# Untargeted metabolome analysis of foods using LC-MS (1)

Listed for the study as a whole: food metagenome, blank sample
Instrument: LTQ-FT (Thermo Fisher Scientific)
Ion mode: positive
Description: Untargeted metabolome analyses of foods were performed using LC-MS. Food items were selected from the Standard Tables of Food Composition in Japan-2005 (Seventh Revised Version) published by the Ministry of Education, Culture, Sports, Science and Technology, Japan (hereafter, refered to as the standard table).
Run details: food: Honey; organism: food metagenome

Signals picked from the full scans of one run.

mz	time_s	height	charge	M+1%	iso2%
327.133	2029	5.1e4	1	23	-
600.170	2029	3.3e4	-	-	-
967.413	2029	2.1e4	-	-	-
272.652	2029	2.0e4	-	-	-
412.252	2029	1.2e4	-	-	-
321.014	2033	4.4e4	-	-	-
843.091	2033	3.2e4	-	-	-
589.308	2033	2.5e4	-	-	-
205.090	2033	1.4e4	-	-	-
297.038	2033	7.0e3	-	-	-
487.170	2033	6.7e3	-	-	-
536.774	2036	4.0e4	2	69	-
748.639	2036	1.8e4	-	-	-
675.749	2036	1.5e4	-	-	-
228.543	2036	9.7e3	-	-	-
277.091	2036	9.5e3	-	-	-
290.095	2036	6.5e3	-	-	-
464.260	2040	7.0e4	1	26	-
359.175	2040	1.3e4	-	-	-
525.215	2044	1.2e4	-	-	-
590.308	2044	6.7e3	-	-	-
373.183	2048	3.1e4	-	-	-
423.205	2052	2.1e4	-	-	-
506.186	2052	1.7e4	-	-	-
331.174	2052	1.0e4	-	-	-
349.139	2056	6.5e4	1	17	-
455.748	2056	3.3e4	-	-	-
319.128	2056	1.4e4	-	-	-
360.150	2060	2.1e4	-	-	-
407.238	2060	2.0e4	-	-	-
535.236	2060	1.5e4	-	-	-
253.092	2068	9.0e3	-	-	-
560.322	2071	1.6e4	-	-	-
1127.642	2074	1.5e4	-	-	-
613.689	2074	1.0e4	-	-	-
631.252	2076	3.1e4	-	-	-
517.716	2076	2.4e4	-	-	-
427.207	2076	2.2e4	-	-	-
571.292	2076	1.9e4	-	-	-
529.248	2076	1.7e4	-	-	-
699.167	2076	1.6e4	-	-	-
846.070	2076	1.1e4	-	-	-
846.422	2076	6.0e3	-	-	-
412.254	2079	6.0e4	1	22	-
609.270	2079	5.9e4	1	26	-
787.299	2079	4.0e4	-	-	-
591.313	2079	3.6e4	-	-	-
532.275	2079	3.4e4	-	-	-
398.238	2079	3.3e4	-	-	-
717.394	2079	3.1e4	-	-	-
465.186	2079	2.7e4	-	-	-
786.297	2079	2.3e4	-	-	-
747.085	2079	2.0e4	-	-	-
745.337	2079	2.0e4	-	-	-
473.155	2079	1.9e4	-	-	-
352.103	2079	1.6e4	-	-	-
709.313	2079	1.6e4	-	-	-
301.092	2079	1.6e4	-	-	-
673.215	2079	1.5e4	-	-	-
457.091	2079	1.4e4	-	-	-
293.106	2079	1.3e4	-	-	-
695.301	2079	1.2e4	-	-	-
467.118	2079	1.2e4	-	-	-
839.165	2079	1.2e4	-	-	-
823.280	2080	4.2e4	-	-	-
187.133	2080	3.6e4	-	-	-
482.260	2080	2.5e4	-	-	-
205.143	2080	2.2e4	-	-	-
243.079	2080	2.2e4	-	-	-
394.155	2080	2.1e4	-	-	-
571.220	2080	2.0e4	-	-	-
511.238	2080	1.5e4	-	-	-
740.374	2080	1.3e4	-	-	-
368.285	2080	8.4e3	-	-	-
881.946	2082	1.7e4	-	-	-
527.186	2082	1.4e4	-	-	-
491.198	2082	1.0e4	-	-	-
367.122	2082	4.8e3	-	-	-
380.134	2084	3.0e4	-	-	-
607.208	2084	1.9e4	-	-	-
858.800	2084	1.8e4	-	-	-
739.369	2088	3.9e4	-	-	-
513.255	2088	2.6e4	-	-	-
858.670	2088	2.4e4	-	-	-
1127.627	2088	1.3e4	-	-	-
962.235	2091	2.0e4	-	-	-
613.692	2091	9.2e3	-	-	-
677.021	2095	1.6e4	-	-	-
367.135	2095	5.1e3	-	-	-
715.327	2097	4.1e4	1	40	-
450.197	2097	3.9e4	-	-	-
457.181	2097	2.7e4	-	-	-
723.371	2097	2.0e4	-	-	-
460.369	2097	1.3e4	-	-	-
396.261	2100	1.2e4	-	-	-
835.372	2104	1.5e4	-	-	-
351.201	2107	3.0e4	-	-	-
333.190	2107	2.1e4	-	-	-
195.088	2107	9.0e3	-	-	-
612.250	2110	6.8e4	-	-	-
